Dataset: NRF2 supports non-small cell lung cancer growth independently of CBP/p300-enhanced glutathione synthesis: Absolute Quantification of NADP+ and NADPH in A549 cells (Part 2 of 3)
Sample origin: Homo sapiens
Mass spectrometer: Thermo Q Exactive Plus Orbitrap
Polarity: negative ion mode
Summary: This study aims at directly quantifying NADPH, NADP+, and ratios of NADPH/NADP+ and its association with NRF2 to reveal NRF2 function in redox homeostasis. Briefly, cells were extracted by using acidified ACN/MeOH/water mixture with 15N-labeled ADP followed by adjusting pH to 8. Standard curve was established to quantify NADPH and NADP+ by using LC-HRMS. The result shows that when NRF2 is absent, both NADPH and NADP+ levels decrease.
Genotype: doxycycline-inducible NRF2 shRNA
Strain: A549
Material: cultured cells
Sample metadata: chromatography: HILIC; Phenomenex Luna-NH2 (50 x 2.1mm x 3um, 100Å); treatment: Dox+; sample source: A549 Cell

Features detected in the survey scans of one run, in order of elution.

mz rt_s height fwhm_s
446.003 48 8.8e4 4
389.988 48 7.0e4 5
265.021 48 1.1e5 3
172.095 48 3.0e5 6
68.014 48 1.1e5 6
385.002 48 1.0e5 8
223.011 49 3.5e5 3
172.082 49 3.3e5 2
383.015 49 9.1e4 10
156.997 49 1.9e5 5
213.086 49 1.0e5 4
362.988 49 9.1e4 6
474.941 50 1.2e5 15
224.120 50 1.1e5 16
493.994 50 9.0e4 5
399.037 50 7.0e4 3
658.957 50 6.9e4 2
124.002 50 1.3e6 3
166.018 50 4.8e5 10
223.031 50 3.7e5 2
141.030 50 3.4e5 2
568.981 50 1.3e5 7
443.996 50 1.1e5 11
61.020 50 9.7e4 2
211.009 50 8.4e4 2
486.960 50 8.3e4 10
172.080 50 3.3e5 9
141.053 50 1.5e5 5
494.948 50 1.2e5 7
546.974 50 1.0e5 9
141.047 50 8.4e4 4
159.993 51 1.5e5 24
614.987 51 7.7e4 5
160.977 51 6.9e4 2
254.091 51 1.6e5 9
630.961 51 1.5e5 5
214.145 51 1.2e5 6
622.916 51 1.1e5 13
434.266 51 1.0e5 6
176.039 51 9.7e4 6
509.969 51 8.6e4 6
475.032 51 7.0e4 4
201.026 51 9.3e5 28
344.958 51 6.6e5 22
466.954 51 1.6e5 14
368.977 51 1.5e5 5
548.957 51 1.5e5 13
532.984 51 1.1e5 8
354.016 51 9.8e4 11
116.072 51 9.3e4 3
346.917 51 7.5e4 4
598.954 51 7.4e4 6
89.025 52 4.4e5 3
172.096 52 3.8e5 6
218.963 52 2.2e5 11
168.078 52 7.8e4 5
135.046 52 7.4e4 3
339.200 52 6.9e4 2
126.997 52 1.5e5 3
140.982 52 1.4e5 15
142.014 52 1.1e5 5
297.153 52 7.7e4 10
682.928 52 7.0e4 2
61.988 52 1.7e6 5
337.237 52 1.2e5 6
502.977 52 9.2e4 8
141.072 52 8.9e4 8
172.081 53 4.3e5 2
140.992 53 1.4e5 1
447.036 53 7.4e4 2
444.992 53 8.1e4 6
140.986 53 8.1e4 2
84.991 53 7.2e4 7
387.250 53 6.5e4 2
152.003 53 3.5e5 8
201.117 53 7.6e4 20
216.987 54 1.1e5 6
89.025 54 1.5e6 2
99.007 54 1.4e6 4
181.029 54 1.0e5 4
369.990 54 7.0e4 5
73.030 55 5.9e5 9
223.031 55 2.5e5 6
325.184 55 1.6e5 15
434.948 55 1.1e5 11
486.976 55 9.0e4 12
233.155 55 7.2e4 5
156.998 55 2.1e5 2
127.006 55 9.2e4 5
214.145 55 8.9e4 6
233.924 55 7.3e4 8
427.965 55 7.0e4 5
276.943 55 6.6e4 2
294.961 55 4.8e5 18
376.964 55 4.0e5 21
225.100 55 1.3e5 4
540.913 55 1.1e5 12
145.077 55 9.3e4 21
600.926 55 9.1e4 10
398.981 55 8.6e4 10
345.962 55 7.2e4 7
269.120 55 6.6e4 9
460.965 55 6.5e4 3
157.994 56 1.6e6 26
235.182 56 4.7e5 18
272.013 56 1.9e5 14
494.962 56 1.4e5 9
126.997 56 1.2e5 4
314.969 56 1.1e5 10
556.944 56 6.9e4 6
116.929 56 8.7e4 6
176.039 56 7.2e4 9
126.997 56 1.1e5 5
208.096 57 4.9e5 12
256.966 57 1.3e5 12
458.909 57 1.0e5 6
254.968 57 7.2e5 24
215.138 57 6.1e5 24
268.117 57 4.6e5 13
659.178 57 3.0e5 8
82.954 57 1.5e5 12
316.978 57 1.1e5 7
330.943 57 1.0e5 12
154.037 57 9.6e4 15
144.974 57 8.7e4 7
129.046 57 7.7e4 19
269.185 57 6.9e4 3
196.983 57 5.4e5 17
172.096 57 4.4e5 7
172.082 57 4.1e5 4
87.009 57 3.2e5 14
442.935 57 3.0e5 21
352.945 57 1.4e5 5
169.012 57 9.9e4 10
516.951 57 8.5e4 7
264.953 58 8.6e4 14
350.120 58 8.3e4 6
63.993 58 7.9e4 2
99.007 58 1.4e6 5
226.135 58 3.6e5 23
143.991 58 1.5e5 5
82.030 58 1.4e5 23
177.023 58 1.3e5 8
196.033 58 1.1e5 7
518.980 58 1.1e5 15
376.906 58 1.0e5 12
202.126 58 7.4e4 10
172.082 58 5.4e5 3
660.182 58 1.3e5 8
682.928 58 6.7e4 6
172.081 59 4.8e5 11
561.992 59 6.8e4 8
216.994 59 2.8e5 25
235.084 59 1.7e5 4
146.966 59 1.5e5 3
468.287 59 1.1e5 5
216.989 59 1.1e5 4
224.993 59 1.0e5 15
365.267 59 1.0e5 15
287.987 59 9.7e4 14
284.091 59 9.5e4 12
362.948 59 9.0e4 9
461.292 59 8.4e4 4
75.009 59 7.4e4 5
378.962 59 7.3e4 8
555.318 59 6.5e4 2
374.992 59 3.9e5 18
268.182 59 2.8e5 20
311.169 59 1.6e5 25
482.928 59 1.1e5 15
452.951 59 7.6e4 4
236.166 59 6.8e4 7
300.107 60 1.0e5 9
138.988 60 9.8e4 10
491.302 60 8.2e4 5
319.064 60 7.8e4 6
91.030 60 7.6e4 9
227.139 60 6.8e4 9
121.030 60 2.7e5 24
541.339 60 1.3e5 5
60.020 60 1.2e5 4
242.166 60 9.0e4 11
418.996 60 7.5e4 7
222.000 60 6.9e4 9
463.307 60 6.7e4 5
177.964 60 6.5e4 4
186.104 60 1.6e6 26
314.980 60 1.2e6 25
94.981 60 8.2e5 22
141.025 60 7.8e5 5
360.933 60 3.5e5 14
172.098 60 3.1e5 6
217.014 60 3.1e5 25
384.951 60 1.7e5 9
105.046 60 1.6e5 20
248.939 60 1.3e5 11
61.021 60 1.2e5 2
217.017 60 1.2e5 14
400.925 60 1.1e5 9
253.020 60 1.0e5 4
537.344 60 8.9e4 5
253.075 60 8.6e4 5
90.972 60 6.8e4 16
211.065 60 6.6e4 5
141.023 60 1.9e6 7
232.979 60 7.1e5 6
173.958 60 3.4e5 13
76.970 60 3.3e5 19
117.056 60 2.7e5 16
256.237 60 2.5e5 15
156.998 60 2.5e5 7
302.948 60 1.8e5 10
223.032 60 1.7e5 4
277.036 60 1.5e5 5
318.922 60 1.3e5 7
392.938 60 8.4e4 8
233.979 60 8.2e4 7
148.991 60 8.1e4 5
583.350 60 8.1e4 3
346.917 60 7.4e4 9
117.002 60 7.3e4 4
362.931 60 6.5e4 7
155.947 61 5.1e5 6
131.062 61 1.5e5 21
142.124 61 1.4e5 4
199.170 61 1.2e5 21
78.966 61 1.1e5 5
158.072 61 9.7e4 18
400.982 61 8.6e4 5
569.335 61 8.1e4 5
143.021 61 1.8e6 6
73.030 61 5.6e5 3
168.103 61 1.2e5 6
503.005 61 8.9e4 14
498.903 61 7.2e4 3
202.109 61 6.4e4 5
255.233 61 1.5e6 18
283.264 61 1.3e6 16
173.086 61 8.3e5 25
262.955 61 8.2e5 18
125.097 61 6.3e5 10
96.977 61 4.8e5 5
174.095 61 4.3e5 25
136.937 61 4.0e5 7
156.945 61 3.6e5 7
278.929 61 3.1e5 11
301.096 61 2.9e5 4
421.002 61 2.2e5 11
187.107 61 2.1e5 24
358.243 61 2.0e5 6
318.979 61 1.7e5 5
412.958 61 1.6e5 7
236.919 61 1.3e5 9
354.973 61 1.3e5 6
241.146 61 9.0e4 16
285.047 61 8.0e4 4
330.956 61 6.7e4 7
255.972 61 6.4e4 2
99.007 62 1.5e6 2
130.051 62 8.2e5 11
132.982 62 5.4e5 28
262.990 62 3.6e5 5
338.999 62 2.3e5 8
436.976 62 2.2e5 6
198.104 62 2.2e5 25
108.007 62 1.8e5 18
286.974 62 1.8e5 13
301.167 62 1.6e5 17
281.249 62 1.1e5 10
157.054 62 9.7e4 17
64.007 62 9.2e4 18
169.087 62 7.0e4 4
234.976 62 6.8e4 2
221.002 62 2.4e5 5
227.202 62 1.2e5 17
293.002 62 1.1e5 5
116.973 62 1.2e6 2
256.996 62 2.0e5 8
378.991 62 8.4e4 4
141.043 62 8.1e4 3
220.945 63 4.6e5 6
204.971 63 3.7e5 6
213.056 63 2.6e5 8
176.929 63 2.2e5 11
303.006 63 1.9e5 5
276.145 63 1.3e5 4
184.088 63 1.3e5 9
280.945 63 1.0e5 9
272.969 63 9.4e4 13
343.224 63 9.0e4 5
265.996 63 8.1e4 6
376.985 63 7.3e4 5
324.983 63 6.4e4 4
87.009 63 5.0e5 5
157.064 63 1.8e5 25
254.961 63 1.5e5 14
236.976 63 1.4e5 6
235.018 63 1.2e5 4
270.935 63 8.5e4 11
254.101 63 7.9e4 13
452.951 63 7.6e4 2
178.985 63 7.4e4 11
99.007 63 1.4e6 2
174.002 63 2.5e5 7
172.101 63 8.6e4 4
285.994 63 8.2e4 17
113.022 64 2.0e5 6
250.992 64 1.2e5 5
162.961 64 7.9e4 4
279.007 64 6.6e4 4
183.993 64 2.9e5 9
232.966 64 1.0e5 12
129.017 64 4.0e5 6
189.000 64 6.7e4 5
253.031 65 5.7e5 5
170.073 65 4.6e5 25
210.039 65 4.2e5 6
103.040 65 1.8e5 13
156.985 65 1.8e5 4
269.005 65 1.7e5 5
382.968 65 1.6e5 13
275.012 65 1.1e5 6
411.020 65 9.5e4 5
226.994 65 9.2e4 4
294.981 65 8.8e4 6
286.025 65 7.9e4 6
240.049 65 7.6e4 4
193.009 65 6.9e4 3
182.968 65 6.8e4 7
214.950 65 6.5e4 4
172.103 65 6.4e4 8
201.038 65 7.3e5 4
172.081 65 5.0e5 8
172.082 65 4.6e5 8
264.971 65 2.9e5 14
226.013 65 1.1e5 5
335.034 65 9.9e4 6
290.151 65 9.3e4 4
290.986 65 7.0e4 4
264.913 65 6.4e4 7
247.014 65 1.1e6 5
211.020 65 2.4e5 5
329.017 65 2.0e5 4
228.151 65 1.9e5 19
150.018 65 1.7e5 5
222.937 65 1.2e5 4
61.020 65 8.0e4 2
156.050 65 6.9e4 5
284.991 65 9.8e5 12
187.002 65 8.3e5 5
157.060 65 7.9e5 25
87.009 65 6.2e5 5
262.120 65 4.4e5 6
300.965 65 2.6e5 7
280.978 65 2.1e5 4
238.968 65 1.8e5 4
158.995 65 1.7e5 2
239.015 65 1.4e5 6
336.945 65 9.4e4 5
282.976 65 9.0e4 3
320.971 65 8.4e4 3
240.908 65 8.1e4 3
240.965 65 8.1e4 5
240.952 65 7.6e4 6
320.914 65 7.0e4 3
158.962 65 6.5e4 4
274.962 66 4.2e5 4
198.976 66 3.4e5 5
238.911 66 2.3e5 3
119.947 66 1.9e5 3
296.952 66 1.6e5 5
200.973 66 1.3e5 4
254.885 66 8.7e4 4
213.013 66 8.2e4 1
60.020 66 7.7e4 6
256.939 66 7.2e4 3
214.146 66 6.9e4 3
339.200 66 6.7e4 9
157.012 66 1.1e6 7
135.971 66 9.9e5 14
232.925 66 9.8e5 1
102.957 66 5.9e5 2
71.014 66 4.7e5 7
148.980 66 4.0e5 6
221.012 66 3.4e5 4
286.912 66 3.1e5 3
356.965 66 1.9e5 3
254.942 66 1.6e5 5
233.924 66 1.5e5 2
74.962 66 1.5e5 4
276.959 66 1.5e5 4
68.996 66 1.5e5 9
345.080 66 1.2e5 5
83.963 66 1.2e5 5
372.939 66 1.1e5 4
197.038 66 1.1e5 1
235.954 66 1.0e5 2
234.922 66 9.8e4 2
172.101 66 9.7e4 5
196.900 66 9.6e4 5
